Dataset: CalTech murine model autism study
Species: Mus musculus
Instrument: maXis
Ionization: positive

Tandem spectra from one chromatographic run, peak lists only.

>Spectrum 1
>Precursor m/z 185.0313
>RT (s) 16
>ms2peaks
{"mz": 86.095, "int": 295}; {"mz": 112.893, "int": 53}; {"mz": 124.935, "int": 324}; {"mz": 125.000, "int": 639}; {"mz": 125.020, "int": 999};
{"mz": 137.991, "int": 45}; {"mz": 143.030, "int": 73}; {"mz": 144.003, "int": 125}; {"mz": 144.866, "int": 142}; {"mz": 156.975, "int": 77};
{"mz": 161.974, "int": 170}; {"mz": 167.020, "int": 125}; {"mz": 168.003, "int": 97}; {"mz": 185.034, "int": 497}

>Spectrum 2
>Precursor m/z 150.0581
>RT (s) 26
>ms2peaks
{"mz": 84.957, "int": 186}; {"mz": 87.040, "int": 75}; {"mz": 102.053, "int": 89}; {"mz": 103.056, "int": 93}; {"mz": 104.052, "int": 369};
{"mz": 118.921, "int": 89}; {"mz": 119.023, "int": 119}; {"mz": 128.026, "int": 186}; {"mz": 132.000, "int": 75}; {"mz": 132.057, "int": 78};
{"mz": 132.955, "int": 82}; {"mz": 133.030, "int": 537}; {"mz": 139.018, "int": 175}; {"mz": 141.021, "int": 112}; {"mz": 150.060, "int": 999}

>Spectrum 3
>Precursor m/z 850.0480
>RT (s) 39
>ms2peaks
{"mz": 230.940, "int": 71}; {"mz": 245.931, "int": 103}; {"mz": 306.080, "int": 76}; {"mz": 338.930, "int": 100}; {"mz": 419.959, "int": 68};
{"mz": 442.949, "int": 85}; {"mz": 451.908, "int": 82}; {"mz": 451.945, "int": 68}; {"mz": 495.323, "int": 71}; {"mz": 522.043, "int": 97};
{"mz": 526.053, "int": 82}; {"mz": 565.338, "int": 71}; {"mz": 565.995, "int": 76}; {"mz": 566.964, "int": 79}; {"mz": 655.070, "int": 85};
{"mz": 655.959, "int": 65}; {"mz": 660.882, "int": 112}; {"mz": 670.089, "int": 68}; {"mz": 675.980, "int": 217}; {"mz": 689.064, "int": 115};
{"mz": 707.879, "int": 109}; {"mz": 721.696, "int": 85}; {"mz": 754.832, "int": 73}; {"mz": 760.250, "int": 91}; {"mz": 808.007, "int": 999};
{"mz": 808.999, "int": 209}; {"mz": 836.999, "int": 76}; {"mz": 850.037, "int": 458}

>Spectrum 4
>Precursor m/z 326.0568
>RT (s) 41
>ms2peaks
{"mz": 84.043, "int": 101}; {"mz": 110.063, "int": 150}; {"mz": 126.053, "int": 94}; {"mz": 130.049, "int": 169}; {"mz": 154.004, "int": 75};
{"mz": 154.983, "int": 98}; {"mz": 168.928, "int": 88}; {"mz": 187.003, "int": 104}; {"mz": 208.875, "int": 111}; {"mz": 211.074, "int": 81};
{"mz": 233.027, "int": 85}; {"mz": 245.043, "int": 88}; {"mz": 257.076, "int": 189}; {"mz": 272.919, "int": 72}; {"mz": 272.968, "int": 104};
{"mz": 283.266, "int": 75}; {"mz": 284.076, "int": 85}; {"mz": 285.273, "int": 111}; {"mz": 287.053, "int": 98}; {"mz": 289.016, "int": 88};
{"mz": 298.365, "int": 98}; {"mz": 299.007, "int": 72}; {"mz": 307.037, "int": 68}; {"mz": 313.055, "int": 72}; {"mz": 318.039, "int": 72};
{"mz": 319.066, "int": 111}; {"mz": 320.945, "int": 78}; {"mz": 326.056, "int": 999}

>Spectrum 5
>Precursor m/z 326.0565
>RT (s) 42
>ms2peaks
{"mz": 84.045, "int": 55}; {"mz": 92.029, "int": 70}; {"mz": 131.008, "int": 72}; {"mz": 145.060, "int": 106}; {"mz": 166.038, "int": 53};
{"mz": 181.157, "int": 53}; {"mz": 191.017, "int": 77}; {"mz": 211.004, "int": 84}; {"mz": 211.070, "int": 60}; {"mz": 213.058, "int": 77};
{"mz": 219.024, "int": 60}; {"mz": 229.048, "int": 87}; {"mz": 233.038, "int": 60}; {"mz": 242.043, "int": 55}; {"mz": 257.078, "int": 137};
{"mz": 262.037, "int": 96}; {"mz": 265.055, "int": 77}; {"mz": 282.870, "int": 55}; {"mz": 285.272, "int": 55}; {"mz": 297.832, "int": 60};
{"mz": 301.009, "int": 99}; {"mz": 302.971, "int": 60}; {"mz": 306.843, "int": 55}; {"mz": 308.897, "int": 84}; {"mz": 313.040, "int": 55};
{"mz": 317.048, "int": 87}; {"mz": 319.021, "int": 58}; {"mz": 326.056, "int": 999}

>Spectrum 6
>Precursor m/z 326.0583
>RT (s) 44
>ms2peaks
{"mz": 101.005, "int": 160}; {"mz": 137.050, "int": 78}; {"mz": 137.070, "int": 92}; {"mz": 141.014, "int": 55}; {"mz": 167.006, "int": 133};
{"mz": 178.966, "int": 82}; {"mz": 185.024, "int": 115}; {"mz": 195.044, "int": 137}; {"mz": 226.870, "int": 82}; {"mz": 243.006, "int": 96};
{"mz": 245.008, "int": 115}; {"mz": 246.169, "int": 82}; {"mz": 257.010, "int": 69}; {"mz": 265.014, "int": 96}; {"mz": 281.036, "int": 151};
{"mz": 282.277, "int": 64}; {"mz": 284.932, "int": 110}; {"mz": 286.950, "int": 78}; {"mz": 288.060, "int": 133}; {"mz": 316.057, "int": 87};
{"mz": 318.050, "int": 115}; {"mz": 319.064, "int": 133}; {"mz": 326.054, "int": 999}

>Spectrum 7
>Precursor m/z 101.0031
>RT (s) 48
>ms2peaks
{"mz": 79.017, "int": 63}; {"mz": 88.023, "int": 229}; {"mz": 92.953, "int": 53}; {"mz": 101.003, "int": 999}

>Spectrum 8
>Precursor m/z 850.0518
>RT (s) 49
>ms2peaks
{"mz": 194.949, "int": 76}; {"mz": 205.966, "int": 44}; {"mz": 215.973, "int": 41}; {"mz": 227.929, "int": 68}; {"mz": 245.909, "int": 46};
{"mz": 248.914, "int": 68}; {"mz": 293.130, "int": 41}; {"mz": 317.934, "int": 50}; {"mz": 541.989, "int": 46}; {"mz": 554.029, "int": 55};
{"mz": 606.765, "int": 41}; {"mz": 619.772, "int": 59}; {"mz": 646.000, "int": 55}; {"mz": 668.355, "int": 55}; {"mz": 673.096, "int": 50};
{"mz": 675.984, "int": 133}; {"mz": 693.999, "int": 52}; {"mz": 715.224, "int": 61}; {"mz": 747.068, "int": 61}; {"mz": 753.639, "int": 41};
{"mz": 762.867, "int": 44}; {"mz": 764.662, "int": 52}; {"mz": 807.841, "int": 48}; {"mz": 807.995, "int": 999}; {"mz": 808.998, "int": 65};
{"mz": 827.919, "int": 63}; {"mz": 850.053, "int": 294}

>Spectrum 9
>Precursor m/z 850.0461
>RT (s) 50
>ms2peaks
{"mz": 106.902, "int": 91}; {"mz": 137.043, "int": 68}; {"mz": 159.982, "int": 68}; {"mz": 175.116, "int": 100}; {"mz": 175.989, "int": 111};
{"mz": 247.930, "int": 65}; {"mz": 279.965, "int": 65}; {"mz": 287.904, "int": 105}; {"mz": 291.072, "int": 80}; {"mz": 306.089, "int": 137};
{"mz": 320.922, "int": 65}; {"mz": 411.942, "int": 108}; {"mz": 451.957, "int": 80}; {"mz": 470.937, "int": 77}; {"mz": 523.966, "int": 77};
{"mz": 575.007, "int": 74}; {"mz": 580.879, "int": 68}; {"mz": 605.620, "int": 80}; {"mz": 635.150, "int": 71}; {"mz": 635.973, "int": 122};
{"mz": 675.922, "int": 88}; {"mz": 675.980, "int": 151}; {"mz": 807.993, "int": 999}; {"mz": 808.108, "int": 71}; {"mz": 808.812, "int": 74};
{"mz": 809.006, "int": 125}; {"mz": 810.016, "int": 94}; {"mz": 850.043, "int": 575}

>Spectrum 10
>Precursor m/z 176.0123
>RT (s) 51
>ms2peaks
{"mz": 98.975, "int": 75}; {"mz": 106.992, "int": 95}; {"mz": 113.969, "int": 54}; {"mz": 113.984, "int": 133}; {"mz": 116.985, "int": 129};
{"mz": 125.010, "int": 153}; {"mz": 131.001, "int": 87}; {"mz": 132.081, "int": 137}; {"mz": 133.053, "int": 141}; {"mz": 133.932, "int": 95};
{"mz": 135.924, "int": 70}; {"mz": 144.978, "int": 70}; {"mz": 146.006, "int": 58}; {"mz": 149.010, "int": 170}; {"mz": 153.005, "int": 149};
{"mz": 157.997, "int": 153}; {"mz": 158.971, "int": 100}; {"mz": 159.000, "int": 87}; {"mz": 160.077, "int": 999}; {"mz": 165.004, "int": 87};
{"mz": 176.011, "int": 112}

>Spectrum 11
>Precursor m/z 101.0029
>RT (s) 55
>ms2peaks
{"mz": 83.046, "int": 33}; {"mz": 86.004, "int": 57}; {"mz": 97.990, "int": 23}; {"mz": 101.003, "int": 999}

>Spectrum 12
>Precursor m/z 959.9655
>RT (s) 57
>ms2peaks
{"mz": 125.031, "int": 60}; {"mz": 174.040, "int": 56}; {"mz": 268.104, "int": 53}; {"mz": 270.009, "int": 63}; {"mz": 291.065, "int": 103};
{"mz": 368.845, "int": 66}; {"mz": 434.945, "int": 53}; {"mz": 436.401, "int": 78}; {"mz": 451.930, "int": 50}; {"mz": 469.483, "int": 88};
{"mz": 482.416, "int": 160}; {"mz": 484.823, "int": 85}; {"mz": 488.909, "int": 56}; {"mz": 620.672, "int": 41}; {"mz": 713.960, "int": 47};
{"mz": 729.969, "int": 81}; {"mz": 735.885, "int": 66}; {"mz": 796.992, "int": 63}; {"mz": 826.976, "int": 47}; {"mz": 841.965, "int": 53};
{"mz": 845.342, "int": 60}; {"mz": 864.491, "int": 69}; {"mz": 882.718, "int": 53}; {"mz": 922.021, "int": 41}; {"mz": 923.008, "int": 41};
{"mz": 944.786, "int": 56}; {"mz": 957.997, "int": 307}; {"mz": 959.971, "int": 999}

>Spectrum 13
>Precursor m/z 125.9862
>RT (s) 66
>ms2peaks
{"mz": 84.959, "int": 999}; {"mz": 102.965, "int": 255}; {"mz": 125.985, "int": 176}

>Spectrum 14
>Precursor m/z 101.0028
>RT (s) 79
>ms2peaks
{"mz": 88.019, "int": 81}; {"mz": 98.019, "int": 70}; {"mz": 101.004, "int": 999}

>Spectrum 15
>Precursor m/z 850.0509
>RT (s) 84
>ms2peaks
{"mz": 164.957, "int": 74}; {"mz": 185.951, "int": 74}; {"mz": 244.077, "int": 97}; {"mz": 245.937, "int": 97}; {"mz": 316.101, "int": 80};
{"mz": 321.934, "int": 174}; {"mz": 337.946, "int": 94}; {"mz": 340.901, "int": 107}; {"mz": 345.936, "int": 84}; {"mz": 348.981, "int": 87};
{"mz": 392.892, "int": 124}; {"mz": 400.954, "int": 94}; {"mz": 476.794, "int": 90}; {"mz": 479.435, "int": 84}; {"mz": 526.372, "int": 77};
{"mz": 543.956, "int": 114}; {"mz": 611.854, "int": 77}; {"mz": 613.584, "int": 80}; {"mz": 624.254, "int": 80}; {"mz": 633.321, "int": 84};
{"mz": 675.973, "int": 301}; {"mz": 695.990, "int": 90}; {"mz": 776.818, "int": 84}; {"mz": 807.865, "int": 97}; {"mz": 807.891, "int": 140};
{"mz": 808.002, "int": 999}; {"mz": 809.002, "int": 297}; {"mz": 850.043, "int": 428}

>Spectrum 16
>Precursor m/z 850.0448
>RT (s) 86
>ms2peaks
{"mz": 103.048, "int": 63}; {"mz": 137.073, "int": 60}; {"mz": 224.079, "int": 68}; {"mz": 227.921, "int": 65}; {"mz": 230.918, "int": 65};
{"mz": 235.975, "int": 57}; {"mz": 267.145, "int": 87}; {"mz": 299.928, "int": 112}; {"mz": 321.935, "int": 71}; {"mz": 339.916, "int": 65};
{"mz": 350.941, "int": 60}; {"mz": 360.930, "int": 63}; {"mz": 388.989, "int": 90}; {"mz": 390.821, "int": 63}; {"mz": 426.417, "int": 60};
{"mz": 465.303, "int": 74}; {"mz": 482.888, "int": 65}; {"mz": 516.878, "int": 74}; {"mz": 523.958, "int": 131}; {"mz": 583.990, "int": 65};
{"mz": 675.985, "int": 134}; {"mz": 676.992, "int": 57}; {"mz": 694.027, "int": 90}; {"mz": 729.778, "int": 74}; {"mz": 769.204, "int": 60};
{"mz": 807.839, "int": 63}; {"mz": 807.998, "int": 999}; {"mz": 809.020, "int": 87}

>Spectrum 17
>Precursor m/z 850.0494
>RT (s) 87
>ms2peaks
{"mz": 115.028, "int": 64}; {"mz": 118.974, "int": 64}; {"mz": 212.907, "int": 73}; {"mz": 247.980, "int": 91}; {"mz": 267.909, "int": 76};
{"mz": 402.868, "int": 64}; {"mz": 414.846, "int": 58}; {"mz": 465.824, "int": 67}; {"mz": 524.719, "int": 70}; {"mz": 528.105, "int": 67};
{"mz": 545.838, "int": 58}; {"mz": 547.766, "int": 61}; {"mz": 574.420, "int": 79}; {"mz": 611.855, "int": 70}; {"mz": 626.263, "int": 70};
{"mz": 643.369, "int": 94}; {"mz": 655.983, "int": 73}; {"mz": 675.992, "int": 176}; {"mz": 704.947, "int": 61}; {"mz": 723.513, "int": 88};
{"mz": 734.092, "int": 61}; {"mz": 735.645, "int": 76}; {"mz": 751.244, "int": 73}; {"mz": 768.860, "int": 76}; {"mz": 808.002, "int": 999};
{"mz": 809.008, "int": 322}; {"mz": 846.597, "int": 64}; {"mz": 850.044, "int": 386}

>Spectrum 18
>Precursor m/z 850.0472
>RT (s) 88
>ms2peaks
{"mz": 256.967, "int": 42}; {"mz": 299.930, "int": 67}; {"mz": 320.917, "int": 48}; {"mz": 329.004, "int": 46}; {"mz": 356.902, "int": 54};
{"mz": 460.941, "int": 63}; {"mz": 461.990, "int": 42}; {"mz": 488.476, "int": 59}; {"mz": 540.560, "int": 50}; {"mz": 542.009, "int": 42};
{"mz": 543.980, "int": 77}; {"mz": 558.630, "int": 59}; {"mz": 563.967, "int": 92}; {"mz": 600.143, "int": 46}; {"mz": 628.987, "int": 44};
{"mz": 648.859, "int": 79}; {"mz": 675.966, "int": 54}; {"mz": 676.974, "int": 61}; {"mz": 721.674, "int": 50}; {"mz": 722.445, "int": 50};
{"mz": 743.936, "int": 65}; {"mz": 761.197, "int": 42}; {"mz": 791.386, "int": 42}; {"mz": 794.358, "int": 48}; {"mz": 808.001, "int": 999};
{"mz": 808.778, "int": 44}; {"mz": 808.992, "int": 205}; {"mz": 850.040, "int": 240}

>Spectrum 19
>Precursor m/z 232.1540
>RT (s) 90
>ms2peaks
{"mz": 85.025, "int": 125}; {"mz": 143.955, "int": 31}; {"mz": 154.941, "int": 45}; {"mz": 165.999, "int": 74}; {"mz": 173.087, "int": 40};
{"mz": 173.947, "int": 105}; {"mz": 177.010, "int": 91}; {"mz": 181.040, "int": 37}; {"mz": 184.969, "int": 108}; {"mz": 187.022, "int": 57};
{"mz": 191.011, "int": 48}; {"mz": 194.912, "int": 54}; {"mz": 206.035, "int": 48}; {"mz": 215.059, "int": 68}; {"mz": 215.135, "int": 142};
{"mz": 217.110, "int": 65}; {"mz": 217.157, "int": 71}; {"mz": 232.152, "int": 999}

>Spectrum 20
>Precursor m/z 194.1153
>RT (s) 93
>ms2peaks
{"mz": 84.956, "int": 81}; {"mz": 95.084, "int": 44}; {"mz": 116.976, "int": 91}; {"mz": 134.943, "int": 91}; {"mz": 135.044, "int": 506};
{"mz": 136.047, "int": 100}; {"mz": 146.973, "int": 78}; {"mz": 147.118, "int": 62}; {"mz": 150.937, "int": 59}; {"mz": 150.972, "int": 119};
{"mz": 151.952, "int": 103}; {"mz": 161.098, "int": 50}; {"mz": 170.920, "int": 100}; {"mz": 172.990, "int": 69}; {"mz": 194.115, "int": 999}

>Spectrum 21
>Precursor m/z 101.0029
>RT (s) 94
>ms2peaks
{"mz": 79.019, "int": 123}; {"mz": 88.023, "int": 115}; {"mz": 88.039, "int": 26}; {"mz": 97.028, "int": 148}; {"mz": 101.003, "int": 999}

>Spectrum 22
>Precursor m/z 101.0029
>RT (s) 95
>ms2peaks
{"mz": 76.987, "int": 62}; {"mz": 79.018, "int": 56}; {"mz": 88.021, "int": 98}; {"mz": 89.869, "int": 22}; {"mz": 95.012, "int": 92};
{"mz": 97.031, "int": 303}; {"mz": 101.003, "int": 999}

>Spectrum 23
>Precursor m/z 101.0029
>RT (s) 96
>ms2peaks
{"mz": 88.023, "int": 340}; {"mz": 97.030, "int": 259}; {"mz": 101.004, "int": 999}

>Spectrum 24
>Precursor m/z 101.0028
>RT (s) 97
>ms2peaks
{"mz": 88.025, "int": 523}; {"mz": 97.028, "int": 400}; {"mz": 101.003, "int": 999}

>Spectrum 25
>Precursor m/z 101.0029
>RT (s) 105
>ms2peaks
{"mz": 76.995, "int": 59}; {"mz": 79.017, "int": 214}; {"mz": 88.024, "int": 619}; {"mz": 96.009, "int": 75}; {"mz": 97.028, "int": 265};
{"mz": 97.991, "int": 70}; {"mz": 101.002, "int": 999}

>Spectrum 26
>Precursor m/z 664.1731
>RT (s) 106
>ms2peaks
{"mz": 131.043, "int": 55}; {"mz": 136.062, "int": 75}; {"mz": 175.053, "int": 70}; {"mz": 177.031, "int": 59}; {"mz": 183.081, "int": 56};
{"mz": 184.097, "int": 60}; {"mz": 203.094, "int": 46}; {"mz": 204.053, "int": 56}; {"mz": 209.002, "int": 86}; {"mz": 231.042, "int": 90};
{"mz": 232.043, "int": 68}; {"mz": 243.040, "int": 68}; {"mz": 265.013, "int": 49}; {"mz": 293.097, "int": 228}; {"mz": 294.104, "int": 46};
{"mz": 437.153, "int": 437}; {"mz": 438.157, "int": 127}; {"mz": 439.145, "int": 87}; {"mz": 444.357, "int": 46}; {"mz": 535.121, "int": 91};
{"mz": 549.174, "int": 56}; {"mz": 566.198, "int": 430}; {"mz": 567.197, "int": 180}; {"mz": 568.201, "int": 126}; {"mz": 589.137, "int": 123};
{"mz": 616.619, "int": 48}; {"mz": 661.276, "int": 61}; {"mz": 664.173, "int": 999}

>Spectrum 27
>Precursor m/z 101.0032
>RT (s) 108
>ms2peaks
{"mz": 79.019, "int": 116}; {"mz": 88.023, "int": 511}; {"mz": 97.027, "int": 95}; {"mz": 101.002, "int": 999}

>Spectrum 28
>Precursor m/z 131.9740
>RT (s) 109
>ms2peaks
{"mz": 86.098, "int": 187}; {"mz": 90.050, "int": 268}; {"mz": 105.068, "int": 214}; {"mz": 108.014, "int": 223}; {"mz": 113.965, "int": 999};
{"mz": 115.059, "int": 178}; {"mz": 116.006, "int": 303}; {"mz": 121.036, "int": 268}; {"mz": 122.018, "int": 223}

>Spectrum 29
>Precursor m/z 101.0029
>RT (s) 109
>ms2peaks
{"mz": 79.018, "int": 164}; {"mz": 79.050, "int": 87}; {"mz": 83.010, "int": 64}; {"mz": 88.023, "int": 280}; {"mz": 101.003, "int": 999}

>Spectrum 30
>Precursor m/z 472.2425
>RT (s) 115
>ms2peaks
{"mz": 86.097, "int": 250}; {"mz": 132.052, "int": 106}; {"mz": 143.121, "int": 134}; {"mz": 146.054, "int": 100}; {"mz": 178.075, "int": 172};
{"mz": 181.099, "int": 465}; {"mz": 199.106, "int": 106}; {"mz": 209.088, "int": 187}; {"mz": 238.120, "int": 122}; {"mz": 292.109, "int": 112};
{"mz": 296.148, "int": 115}; {"mz": 297.097, "int": 94}; {"mz": 328.121, "int": 140}; {"mz": 343.215, "int": 97}; {"mz": 351.216, "int": 212};
{"mz": 364.176, "int": 125}; {"mz": 372.199, "int": 100}; {"mz": 375.159, "int": 103}; {"mz": 379.200, "int": 109}; {"mz": 389.236, "int": 94};
{"mz": 397.036, "int": 94}; {"mz": 397.213, "int": 122}; {"mz": 422.198, "int": 150}; {"mz": 426.098, "int": 119}; {"mz": 430.097, "int": 94};
{"mz": 431.175, "int": 112}; {"mz": 454.228, "int": 475}; {"mz": 472.241, "int": 999}
